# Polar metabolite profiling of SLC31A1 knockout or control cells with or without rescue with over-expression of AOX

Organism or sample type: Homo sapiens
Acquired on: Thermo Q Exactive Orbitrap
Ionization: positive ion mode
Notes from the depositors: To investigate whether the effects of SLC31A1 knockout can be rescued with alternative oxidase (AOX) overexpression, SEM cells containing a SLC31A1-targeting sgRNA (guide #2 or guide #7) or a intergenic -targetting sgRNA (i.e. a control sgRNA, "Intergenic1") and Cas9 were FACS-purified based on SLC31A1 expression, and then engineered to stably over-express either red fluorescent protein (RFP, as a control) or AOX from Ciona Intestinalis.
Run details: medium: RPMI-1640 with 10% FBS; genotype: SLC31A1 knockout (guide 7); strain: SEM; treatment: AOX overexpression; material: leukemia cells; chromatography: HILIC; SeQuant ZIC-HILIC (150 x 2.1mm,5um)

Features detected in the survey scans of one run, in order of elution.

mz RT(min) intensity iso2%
769.078 10.84 6.9e4 -
388.067 10.84 6.2e4 -
227.066 10.84 5.0e4 -
335.072 10.86 2.5e5 -
280.066 10.86 1.2e5 -
383.081 10.86 7.9e4 -
448.972 10.86 5.7e4 -
176.038 10.86 4.7e4 -
128.071 10.86 3.8e4 -
463.071 10.89 2.5e5 -
480.098 10.89 1.1e5 -
463.107 10.89 1.1e5 -
331.065 10.89 4.4e4 -
184.116 10.89 4.2e4 -
277.066 10.89 4.1e4 -
246.108 10.89 3.8e4 -
184.105 10.91 1.6e5 -
164.055 10.91 1.5e5 -
485.053 10.91 8.8e4 -
363.067 10.91 8.4e4 -
292.066 10.91 7.8e4 -
523.129 10.91 7.7e4 -
88.039 10.91 6.8e4 -
334.088 10.91 5.8e4 -
538.084 10.91 5.0e4 -
461.358 10.91 4.3e4 -
260.197 10.91 3.5e4 -
199.033 10.94 3.8e5 -
152.057 10.94 3.0e5 -
359.069 10.94 2.3e5 -
159.040 10.94 1.9e5 -
247.056 10.94 1.4e5 -
407.128 10.94 1.1e5 -
386.046 10.94 1.0e5 -
185.105 10.94 9.9e4 -
362.082 10.94 6.6e4 -
159.186 10.94 6.1e4 -
538.141 10.94 4.6e4 -
195.088 10.94 4.3e4 -
768.060 10.94 4.0e4 -
